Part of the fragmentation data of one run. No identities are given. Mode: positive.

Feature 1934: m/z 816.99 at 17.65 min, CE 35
ProductMz: 242.00, 343.92, 345.85, 437.91, 438.91, 439.87, 440.91, 441.87, 443.91, 533.89
RelativeIntensity: 8, 11, 21, 46, 8, 100, 17, 37, 7, 10

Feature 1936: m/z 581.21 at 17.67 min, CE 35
ProductMz: 254.95, 272.94, 290.07, 291.05, 367.09, 419.08, 420.12, 451.97, 453.05, 553.17
RelativeIntensity: 4, 9, 100, 13, 6, 46, 9, 21, 5, 4

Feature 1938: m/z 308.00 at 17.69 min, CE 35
ProductMz: 174.85, 201.91, 207.90, 208.98, 244.00, 245.00, 245.97, 265.87, 279.99, 280.92
RelativeIntensity: 12, 28, 7, 14, 100, 26, 6, 54, 97, 11

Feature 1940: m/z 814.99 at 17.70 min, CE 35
ProductMz: 241.95, 343.99, 345.91, 437.90, 438.93, 439.84, 440.91, 441.82, 531.98, 533.92
RelativeIntensity: 8, 17, 23, 76, 15, 100, 10, 19, 12, 16

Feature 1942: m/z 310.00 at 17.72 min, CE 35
ProductMz: 176.83, 201.94, 203.91, 209.03, 244.00, 244.99, 245.91, 246.93, 267.84, 281.87
RelativeIntensity: 14, 11, 24, 10, 32, 20, 66, 16, 69, 100

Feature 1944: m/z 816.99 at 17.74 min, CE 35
ProductMz: 241.87, 343.95, 345.86, 347.82, 437.91, 439.83, 440.86, 441.83, 531.94, 533.91
RelativeIntensity: 9, 10, 14, 8, 41, 100, 21, 48, 9, 14

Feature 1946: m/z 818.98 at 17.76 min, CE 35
ProductMz: 241.95, 345.87, 347.82, 437.86, 439.90, 440.95, 441.92, 442.91, 533.94, 535.95
RelativeIntensity: 13, 15, 19, 18, 100, 16, 87, 14, 13, 13

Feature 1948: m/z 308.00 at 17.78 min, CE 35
ProductMz: 174.87, 201.91, 207.95, 209.00, 243.98, 244.99, 265.87, 266.94, 279.90, 280.95
RelativeIntensity: 13, 35, 7, 15, 81, 20, 63, 8, 100, 13

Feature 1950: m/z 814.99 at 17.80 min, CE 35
ProductMz: 241.96, 343.83, 345.85, 437.90, 438.83, 439.83, 440.77, 441.81, 531.85, 533.78
RelativeIntensity: 12, 18, 16, 85, 14, 100, 11, 26, 11, 15

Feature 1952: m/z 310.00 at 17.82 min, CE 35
ProductMz: 201.87, 203.93, 243.94, 244.99, 245.96, 246.95, 267.87, 280.94, 281.90, 282.96
RelativeIntensity: 12, 29, 26, 23, 65, 19, 78, 14, 100, 16

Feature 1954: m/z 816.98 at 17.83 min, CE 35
ProductMz: 242.03, 343.81, 345.89, 347.87, 437.91, 439.82, 440.82, 441.87, 533.66, 533.90
RelativeIntensity: 10, 13, 18, 11, 47, 100, 20, 40, 10, 12

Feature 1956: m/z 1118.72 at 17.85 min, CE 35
ProductMz: 647.21, 803.32, 811.24, 864.27, 966.12, 977.67, 1020.94, 1078.27, 1101.20, 1101.43
RelativeIntensity: 18, 22, 54, 14, 22, 21, 15, 15, 100, 99

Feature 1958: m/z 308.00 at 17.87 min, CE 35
ProductMz: 174.95, 201.90, 207.99, 208.95, 243.91, 244.93, 265.81, 266.80, 279.95, 280.92
RelativeIntensity: 14, 34, 8, 16, 96, 29, 66, 6, 100, 13

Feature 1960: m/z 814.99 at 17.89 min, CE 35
ProductMz: 241.95, 343.80, 345.86, 437.86, 438.87, 439.84, 440.92, 441.88, 533.85, 616.85
RelativeIntensity: 17, 17, 15, 98, 18, 100, 11, 23, 19, 10

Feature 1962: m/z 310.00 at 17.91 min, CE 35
ProductMz: 201.87, 203.82, 243.92, 244.96, 245.91, 246.92, 267.82, 281.02, 281.95, 283.00
RelativeIntensity: 15, 25, 34, 33, 75, 17, 68, 13, 100, 13

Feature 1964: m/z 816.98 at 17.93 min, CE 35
ProductMz: 241.94, 343.87, 345.87, 347.83, 437.91, 438.90, 439.86, 440.85, 441.87, 533.83
RelativeIntensity: 9, 10, 20, 10, 35, 11, 100, 20, 44, 15

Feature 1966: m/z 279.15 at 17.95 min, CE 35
ProductMz: 162.86, 179.93, 230.51, 261.99, 263.00
RelativeIntensity: 3, 7, 4, 100, 10

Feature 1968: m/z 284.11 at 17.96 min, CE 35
ProductMz: 184.94, 201.48, 225.13, 232.45, 232.95, 233.46, 234.16, 239.87, 265.01, 267.21
RelativeIntensity: 100, 28, 28, 16, 15, 32, 21, 38, 16, 17

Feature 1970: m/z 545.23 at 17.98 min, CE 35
ProductMz: 284.02, 412.97, 413.46
RelativeIntensity: 100, 5, 7

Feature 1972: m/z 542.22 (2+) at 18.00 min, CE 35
ProductMz: 281.04, 410.44, 411.40, 411.92, 412.48, 736.25, 736.77
RelativeIntensity: 11, 7, 100, 47, 9, 12, 11

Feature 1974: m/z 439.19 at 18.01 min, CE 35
ProductMz: 144.83, 162.84, 259.96, 260.97, 307.98, 308.43, 309.18, 324.79, 421.57, 422.04
RelativeIntensity: 8, 15, 100, 7, 8, 5, 4, 30, 6, 10

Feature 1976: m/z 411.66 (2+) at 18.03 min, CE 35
ProductMz: 231.45, 281.04, 281.50, 281.99
RelativeIntensity: 4, 100, 25, 5

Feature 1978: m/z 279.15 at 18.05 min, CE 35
ProductMz: 162.87, 180.01, 261.97, 263.05
RelativeIntensity: 5, 8, 100, 11

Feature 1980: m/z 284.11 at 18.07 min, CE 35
ProductMz: 185.00, 185.81, 201.18, 232.97, 233.18, 233.56, 234.00, 239.86, 263.27, 274.58
RelativeIntensity: 100, 14, 13, 14, 15, 48, 35, 22, 14, 17

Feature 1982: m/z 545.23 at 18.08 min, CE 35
ProductMz: 284.01, 413.09, 413.41, 414.03
RelativeIntensity: 100, 6, 5, 4

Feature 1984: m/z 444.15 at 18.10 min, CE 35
ProductMz: 282.01, 283.04, 283.26, 311.96, 313.48, 314.01, 346.96, 347.20, 362.96, 364.00
RelativeIntensity: 100, 13, 7, 8, 8, 8, 8, 11, 64, 9

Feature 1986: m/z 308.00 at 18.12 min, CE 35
ProductMz: 174.87, 201.91, 207.92, 208.99, 243.99, 245.00, 246.03, 265.91, 279.91, 280.91
RelativeIntensity: 15, 28, 12, 14, 96, 23, 6, 59, 100, 15

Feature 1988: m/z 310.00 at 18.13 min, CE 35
ProductMz: 201.88, 203.88, 243.91, 244.95, 245.94, 246.99, 267.83, 280.99, 281.92, 282.90
RelativeIntensity: 14, 18, 38, 23, 60, 20, 59, 13, 100, 14

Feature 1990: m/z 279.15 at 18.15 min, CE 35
ProductMz: 162.83, 179.93, 230.42, 231.41, 262.05, 263.07
RelativeIntensity: 4, 7, 9, 6, 100, 11

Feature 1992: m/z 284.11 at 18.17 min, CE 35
ProductMz: 184.91, 201.40, 232.94, 233.23, 233.53, 234.04, 234.27, 239.86, 241.88, 265.98
RelativeIntensity: 100, 30, 22, 27, 22, 59, 47, 56, 20, 21

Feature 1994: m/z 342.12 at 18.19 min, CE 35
ProductMz: 179.95, 180.96
RelativeIntensity: 100, 9

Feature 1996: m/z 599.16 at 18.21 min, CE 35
ProductMz: 311.00
RelativeIntensity: 100

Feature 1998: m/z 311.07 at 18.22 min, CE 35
ProductMz: 148.86, 184.97, 203.86, 243.83, 245.96, 247.00, 267.85, 269.95, 281.90, 283.88
RelativeIntensity: 92, 100, 17, 18, 49, 14, 39, 17, 60, 20

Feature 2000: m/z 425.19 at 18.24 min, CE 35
ProductMz: 165.93, 293.49, 293.92, 294.49, 295.00, 295.48
RelativeIntensity: 100, 14, 19, 30, 8, 5

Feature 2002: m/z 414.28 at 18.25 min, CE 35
ProductMz: 165.97, 173.03, 249.00, 250.04
RelativeIntensity: 39, 6, 100, 5

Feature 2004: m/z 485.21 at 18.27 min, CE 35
ProductMz: 157.95, 158.94, 165.95, 319.91, 354.03, 354.41, 355.13, 442.82, 443.82
RelativeIntensity: 100, 4, 8, 10, 6, 5, 3, 4, 4

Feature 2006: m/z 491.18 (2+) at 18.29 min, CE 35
ProductMz: 279.12, 279.50, 361.45, 361.95, 408.41, 408.85, 409.41
RelativeIntensity: 7, 4, 49, 15, 100, 38, 16

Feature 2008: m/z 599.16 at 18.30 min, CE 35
ProductMz: 311.01
RelativeIntensity: 100

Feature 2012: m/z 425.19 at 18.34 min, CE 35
ProductMz: 165.99
RelativeIntensity: 100

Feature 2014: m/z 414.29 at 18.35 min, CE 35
ProductMz: 166.00, 172.96, 249.03, 249.98
RelativeIntensity: 37, 7, 100, 4

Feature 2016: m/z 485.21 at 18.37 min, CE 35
ProductMz: 157.98, 158.88, 159.09, 165.96, 319.95, 353.99
RelativeIntensity: 100, 4, 4, 8, 16, 5

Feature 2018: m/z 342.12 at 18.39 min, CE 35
ProductMz: 179.93, 180.92
RelativeIntensity: 100, 7

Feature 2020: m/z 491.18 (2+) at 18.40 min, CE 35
ProductMz: 165.95, 279.05, 361.45, 361.91, 362.45, 408.50, 409.44
RelativeIntensity: 6, 12, 71, 27, 4, 100, 6

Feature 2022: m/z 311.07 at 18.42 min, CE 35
ProductMz: 148.86, 184.95, 203.89, 243.91, 246.00, 246.95, 267.83, 269.82, 281.89, 283.88
RelativeIntensity: 60, 100, 24, 25, 87, 21, 51, 28, 82, 31

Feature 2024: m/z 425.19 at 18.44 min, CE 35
ProductMz: 166.00
RelativeIntensity: 100

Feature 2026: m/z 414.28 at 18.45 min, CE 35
ProductMz: 165.95, 173.01, 249.00, 249.89
RelativeIntensity: 30, 8, 100, 6

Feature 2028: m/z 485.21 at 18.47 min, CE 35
ProductMz: 158.00, 159.01, 165.95, 319.92
RelativeIntensity: 100, 6, 6, 12

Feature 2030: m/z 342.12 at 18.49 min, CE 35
ProductMz: 179.95, 180.97
RelativeIntensity: 100, 8

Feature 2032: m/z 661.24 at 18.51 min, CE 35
ProductMz: 342.01, 553.14
RelativeIntensity: 100, 4

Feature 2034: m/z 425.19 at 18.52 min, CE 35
ProductMz: 165.99
RelativeIntensity: 100

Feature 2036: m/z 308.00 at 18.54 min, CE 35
ProductMz: 174.95, 201.85, 207.95, 208.92, 228.00, 243.95, 244.96, 265.82, 279.95, 280.88
RelativeIntensity: 14, 34, 8, 13, 21, 100, 21, 68, 89, 12

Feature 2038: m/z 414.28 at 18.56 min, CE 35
ProductMz: 119.90, 165.98, 173.01, 248.96, 249.95
RelativeIntensity: 3, 33, 9, 100, 5

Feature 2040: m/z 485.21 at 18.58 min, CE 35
ProductMz: 157.99, 158.98, 166.00, 319.95, 443.87
RelativeIntensity: 100, 5, 6, 13, 4

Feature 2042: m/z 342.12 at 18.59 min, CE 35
ProductMz: 179.95, 180.95
RelativeIntensity: 100, 7

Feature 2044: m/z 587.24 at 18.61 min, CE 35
ProductMz: 165.99, 166.88, 260.05, 327.97, 419.95, 420.94, 421.90, 422.90, 503.11, 503.44
RelativeIntensity: 100, 30, 52, 26, 24, 58, 69, 37, 16, 16

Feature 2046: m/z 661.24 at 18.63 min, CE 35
ProductMz: 342.05
RelativeIntensity: 100

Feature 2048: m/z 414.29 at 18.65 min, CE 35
ProductMz: 166.00, 173.03, 248.95, 249.97
RelativeIntensity: 36, 7, 100, 3

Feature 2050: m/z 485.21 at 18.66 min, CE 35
ProductMz: 157.96, 159.00, 165.91, 320.00, 322.00, 323.99, 442.87, 443.82
RelativeIntensity: 100, 5, 6, 16, 8, 6, 6, 6

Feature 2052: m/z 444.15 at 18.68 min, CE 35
ProductMz: 281.95, 283.00, 305.04, 314.14, 323.28, 347.00, 361.00, 361.35, 363.05, 363.92
RelativeIntensity: 100, 11, 4, 5, 4, 16, 8, 5, 16, 4

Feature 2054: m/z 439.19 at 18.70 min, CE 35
ProductMz: 165.83, 166.07, 242.08, 260.00, 324.80, 421.01, 422.04, 423.04
RelativeIntensity: 4, 4, 7, 100, 15, 4, 79, 5

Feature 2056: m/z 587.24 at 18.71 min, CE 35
ProductMz: 166.00, 167.05, 259.95, 260.16, 328.14, 421.68, 422.22, 424.76, 490.03, 575.39
RelativeIntensity: 100, 11, 36, 23, 18, 11, 38, 9, 11, 10

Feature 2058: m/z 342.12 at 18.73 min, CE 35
ProductMz: 179.96, 180.89
RelativeIntensity: 100, 7

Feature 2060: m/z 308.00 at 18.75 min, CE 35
ProductMz: 174.95, 201.83, 208.04, 209.04, 243.90, 244.97, 265.81, 266.80, 279.91, 280.90
RelativeIntensity: 9, 31, 12, 17, 100, 25, 63, 13, 96, 12

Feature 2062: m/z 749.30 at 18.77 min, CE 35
ProductMz: 327.35, 327.55, 327.88, 328.07, 421.82, 584.00, 586.56, 586.90, 587.91, 729.78
RelativeIntensity: 17, 15, 31, 24, 10, 14, 38, 100, 22, 13

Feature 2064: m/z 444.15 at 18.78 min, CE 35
ProductMz: 282.00, 283.01, 347.04, 360.95, 361.09, 363.00, 364.12, 406.55, 429.08, 429.42
RelativeIntensity: 100, 19, 26, 6, 9, 26, 5, 4, 4, 7

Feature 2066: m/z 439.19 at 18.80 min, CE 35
ProductMz: 241.96, 260.00, 261.03, 324.86, 421.14, 422.03, 422.97
RelativeIntensity: 4, 100, 8, 14, 6, 77, 5

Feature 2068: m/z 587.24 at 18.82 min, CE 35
ProductMz: 166.00, 244.07, 327.10, 345.05, 422.05, 456.06, 474.08, 570.08, 571.05, 571.81
RelativeIntensity: 44, 18, 46, 17, 14, 55, 12, 48, 100, 12

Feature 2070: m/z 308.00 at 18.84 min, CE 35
ProductMz: 174.90, 201.86, 208.08, 209.00, 243.89, 244.92, 265.83, 266.82, 279.92, 281.00
RelativeIntensity: 11, 33, 8, 15, 80, 29, 61, 8, 100, 14

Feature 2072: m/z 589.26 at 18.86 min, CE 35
ProductMz: 243.97, 327.10, 327.52, 327.86, 456.10, 457.09, 570.04, 570.46, 571.01, 572.04
RelativeIntensity: 25, 50, 57, 67, 46, 13, 56, 23, 100, 44

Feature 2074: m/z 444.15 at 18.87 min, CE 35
ProductMz: 282.00, 282.81, 283.04, 311.99, 313.03, 313.58, 313.99, 346.94, 362.99, 422.14
RelativeIntensity: 100, 8, 9, 14, 6, 9, 10, 28, 28, 8

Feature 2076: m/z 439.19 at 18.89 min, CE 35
ProductMz: 260.01, 281.10, 307.99, 308.63, 324.86, 388.32, 420.99, 421.28, 422.03, 423.04
RelativeIntensity: 97, 8, 14, 7, 23, 7, 8, 8, 100, 8

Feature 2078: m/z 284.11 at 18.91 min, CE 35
ProductMz: 184.95, 202.58, 212.51, 214.73, 231.55, 233.45, 234.00, 235.64, 239.74, 266.78
RelativeIntensity: 35, 19, 25, 25, 27, 100, 72, 22, 43, 64

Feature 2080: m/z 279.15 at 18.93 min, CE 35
ProductMz: 99.91, 162.86, 230.49, 231.09, 231.49, 261.07, 262.01, 263.04
RelativeIntensity: 11, 4, 11, 3, 10, 4, 100, 8

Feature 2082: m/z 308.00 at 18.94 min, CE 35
ProductMz: 174.92, 201.86, 207.99, 208.92, 243.96, 244.99, 265.74, 265.93, 279.93, 280.92
RelativeIntensity: 11, 33, 11, 11, 82, 23, 49, 48, 100, 12

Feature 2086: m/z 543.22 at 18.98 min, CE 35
ProductMz: 282.05, 283.02, 284.04, 410.49, 410.94, 411.49, 411.91, 412.39, 412.91, 413.50
RelativeIntensity: 47, 20, 100, 8, 23, 32, 30, 16, 7, 5

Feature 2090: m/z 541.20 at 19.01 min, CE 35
ProductMz: 282.04, 408.86, 409.50, 409.90, 410.41, 410.91, 411.43, 491.07
RelativeIntensity: 100, 14, 41, 56, 47, 23, 8, 3

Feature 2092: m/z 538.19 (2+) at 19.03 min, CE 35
ProductMz: 279.06, 408.45
RelativeIntensity: 14, 100

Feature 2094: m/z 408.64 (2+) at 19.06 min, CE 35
ProductMz: 279.03, 279.53, 279.96
RelativeIntensity: 100, 22, 16

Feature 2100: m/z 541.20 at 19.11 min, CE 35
ProductMz: 282.00, 408.84, 409.73, 410.45, 410.88
RelativeIntensity: 100, 3, 12, 9, 4

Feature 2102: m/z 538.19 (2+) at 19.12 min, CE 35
ProductMz: 279.05, 408.46
RelativeIntensity: 13, 100

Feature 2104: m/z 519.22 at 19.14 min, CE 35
ProductMz: 259.86, 324.69, 324.96, 368.96, 386.75, 386.99, 387.28, 390.11, 420.95, 421.59
RelativeIntensity: 100, 15, 19, 21, 15, 20, 16, 14, 21, 63

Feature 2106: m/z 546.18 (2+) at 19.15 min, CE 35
ProductMz: 286.96, 415.50, 416.37, 416.89, 417.44
RelativeIntensity: 6, 6, 100, 29, 5

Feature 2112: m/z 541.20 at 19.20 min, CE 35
ProductMz: 282.08, 409.45, 409.83, 410.38
RelativeIntensity: 100, 4, 6, 7

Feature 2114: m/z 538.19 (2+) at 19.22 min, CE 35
ProductMz: 279.05, 408.42
RelativeIntensity: 17, 100

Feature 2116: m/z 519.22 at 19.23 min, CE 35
ProductMz: 259.08, 259.99, 324.90, 356.08, 388.92, 389.28, 389.47, 390.00, 421.20, 421.63
RelativeIntensity: 16, 100, 20, 17, 20, 17, 15, 18, 24, 68

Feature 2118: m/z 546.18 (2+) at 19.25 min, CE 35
ProductMz: 286.87, 415.52, 415.82, 416.49, 417.49
RelativeIntensity: 5, 9, 11, 100, 3

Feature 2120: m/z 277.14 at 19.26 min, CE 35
ProductMz: 162.87, 179.98, 259.97, 260.90
RelativeIntensity: 11, 3, 100, 8

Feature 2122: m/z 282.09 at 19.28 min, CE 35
ProductMz: 99.90, 100.06, 184.99, 185.95, 201.03, 232.46, 254.18, 254.77, 264.95, 265.08
RelativeIntensity: 8, 9, 100, 13, 14, 30, 9, 6, 18, 12

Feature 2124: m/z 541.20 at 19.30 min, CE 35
ProductMz: 282.01, 409.39, 409.93, 410.40, 410.91
RelativeIntensity: 100, 4, 7, 5, 3

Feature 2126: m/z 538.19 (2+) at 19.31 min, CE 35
ProductMz: 279.06, 408.46
RelativeIntensity: 12, 100

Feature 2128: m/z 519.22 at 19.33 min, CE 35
ProductMz: 259.28, 259.88, 388.96, 389.34, 389.78, 390.04, 420.82, 421.07, 421.46, 421.90
RelativeIntensity: 27, 100, 44, 27, 20, 21, 21, 26, 56, 31

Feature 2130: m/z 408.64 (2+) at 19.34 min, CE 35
ProductMz: 279.03, 279.50, 279.96, 390.08
RelativeIntensity: 100, 22, 5, 7

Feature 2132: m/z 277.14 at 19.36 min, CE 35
ProductMz: 144.87, 162.90, 179.97, 259.97, 261.01
RelativeIntensity: 3, 8, 3, 100, 12

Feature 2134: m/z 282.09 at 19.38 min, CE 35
ProductMz: 101.32, 118.88, 184.92, 222.66, 232.05, 232.35, 235.00, 239.93, 246.91, 257.78
RelativeIntensity: 30, 51, 100, 36, 91, 50, 32, 43, 44, 47

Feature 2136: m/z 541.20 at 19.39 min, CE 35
ProductMz: 282.04, 409.42, 409.82, 410.49, 410.87
RelativeIntensity: 100, 3, 6, 7, 4

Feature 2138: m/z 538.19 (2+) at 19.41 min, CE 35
ProductMz: 279.04, 408.45
RelativeIntensity: 16, 100

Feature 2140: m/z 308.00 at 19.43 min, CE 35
ProductMz: 174.88, 179.92, 201.84, 208.02, 209.03, 243.91, 244.95, 265.83, 279.91, 280.96
RelativeIntensity: 13, 7, 42, 8, 17, 100, 24, 68, 95, 18

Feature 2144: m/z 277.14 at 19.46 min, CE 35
ProductMz: 162.82, 179.93, 259.97, 260.64, 260.95, 261.16
RelativeIntensity: 9, 3, 100, 4, 9, 9

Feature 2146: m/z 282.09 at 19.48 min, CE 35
ProductMz: 184.96, 200.53, 200.98, 221.51, 232.57, 232.99, 233.16, 263.01, 264.77, 272.24
RelativeIntensity: 62, 52, 69, 56, 100, 64, 44, 42, 68, 42

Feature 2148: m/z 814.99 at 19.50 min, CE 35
ProductMz: 241.89, 343.86, 345.90, 437.90, 438.86, 439.91, 440.87, 441.81, 531.85, 533.83
RelativeIntensity: 10, 14, 20, 92, 17, 100, 12, 22, 13, 11

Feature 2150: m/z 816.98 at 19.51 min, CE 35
ProductMz: 343.86, 345.82, 437.91, 438.86, 439.83, 440.64, 440.87, 441.87, 533.90, 535.79
RelativeIntensity: 14, 19, 52, 11, 100, 11, 20, 41, 17, 8

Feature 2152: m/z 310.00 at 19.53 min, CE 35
ProductMz: 174.90, 179.87, 201.83, 208.03, 208.95, 243.91, 244.95, 265.87, 279.92, 280.92
RelativeIntensity: 14, 6, 33, 7, 12, 78, 21, 63, 100, 11

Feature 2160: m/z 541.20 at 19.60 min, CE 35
ProductMz: 282.00, 321.91, 409.03, 409.37, 409.96, 410.39, 410.91, 491.17, 509.64, 522.97
RelativeIntensity: 100, 8, 6, 13, 16, 15, 19, 7, 7, 7

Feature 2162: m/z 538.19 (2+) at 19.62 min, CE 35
ProductMz: 279.00, 408.37, 408.84
RelativeIntensity: 10, 100, 31

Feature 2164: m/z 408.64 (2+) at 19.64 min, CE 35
ProductMz: 279.03, 279.48, 279.97
RelativeIntensity: 100, 24, 7

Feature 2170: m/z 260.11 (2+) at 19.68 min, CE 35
ProductMz: 97.90, 98.89, 242.00, 243.01
RelativeIntensity: 100, 7, 39, 5

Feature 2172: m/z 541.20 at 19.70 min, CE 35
ProductMz: 282.01, 408.97, 409.35, 409.97, 410.39, 410.95
RelativeIntensity: 100, 10, 14, 18, 17, 6

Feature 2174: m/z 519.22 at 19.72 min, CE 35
ProductMz: 260.00, 389.72, 390.17, 390.49, 420.45, 420.93, 421.54, 422.03, 502.84, 503.10
RelativeIntensity: 100, 18, 7, 7, 9, 28, 58, 37, 11, 21

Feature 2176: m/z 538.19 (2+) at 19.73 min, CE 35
ProductMz: 279.05, 408.44, 408.85
RelativeIntensity: 9, 100, 32

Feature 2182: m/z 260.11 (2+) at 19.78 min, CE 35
ProductMz: 97.92, 98.94, 242.04, 242.96, 243.16
RelativeIntensity: 100, 7, 39, 7, 4

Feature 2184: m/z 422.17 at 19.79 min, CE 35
ProductMz: 209.98, 242.13, 260.00, 290.91, 291.41, 291.98, 292.36, 293.00, 403.98, 404.17
RelativeIntensity: 12, 20, 52, 100, 25, 55, 28, 34, 19, 20

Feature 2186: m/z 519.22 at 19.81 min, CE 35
ProductMz: 260.07, 321.98, 357.80, 389.47, 389.82, 390.10, 421.44, 483.71, 484.05, 502.90
RelativeIntensity: 100, 6, 11, 8, 6, 5, 51, 8, 5, 4

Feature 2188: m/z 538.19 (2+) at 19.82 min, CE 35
ProductMz: 279.04, 279.55, 408.38, 408.90
RelativeIntensity: 10, 3, 100, 37

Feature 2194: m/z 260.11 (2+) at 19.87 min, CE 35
ProductMz: 97.92, 98.94, 139.87, 242.02, 243.02
RelativeIntensity: 100, 9, 3, 44, 5

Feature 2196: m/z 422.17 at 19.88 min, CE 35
ProductMz: 210.02, 242.10, 259.99, 290.94, 291.46, 291.83, 292.43, 292.88, 293.45, 404.04
RelativeIntensity: 10, 14, 49, 100, 31, 62, 19, 35, 14, 16

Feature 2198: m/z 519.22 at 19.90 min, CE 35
ProductMz: 260.01, 280.91, 357.97, 388.21, 420.85, 421.47, 421.79, 422.17, 471.49, 483.94
RelativeIntensity: 100, 7, 10, 6, 16, 65, 48, 20, 6, 6

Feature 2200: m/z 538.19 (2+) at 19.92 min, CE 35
ProductMz: 279.03, 408.40
RelativeIntensity: 11, 100

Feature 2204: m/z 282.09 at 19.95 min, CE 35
ProductMz: 183.76, 184.84, 232.52
RelativeIntensity: 21, 60, 100

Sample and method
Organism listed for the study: Lotus japonicus
Instrument: LTQ-FT (Thermo Fisher Scientific)
Sample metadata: ecotype: MG-20; tissue: stem; organism: Lotus japonicus
Data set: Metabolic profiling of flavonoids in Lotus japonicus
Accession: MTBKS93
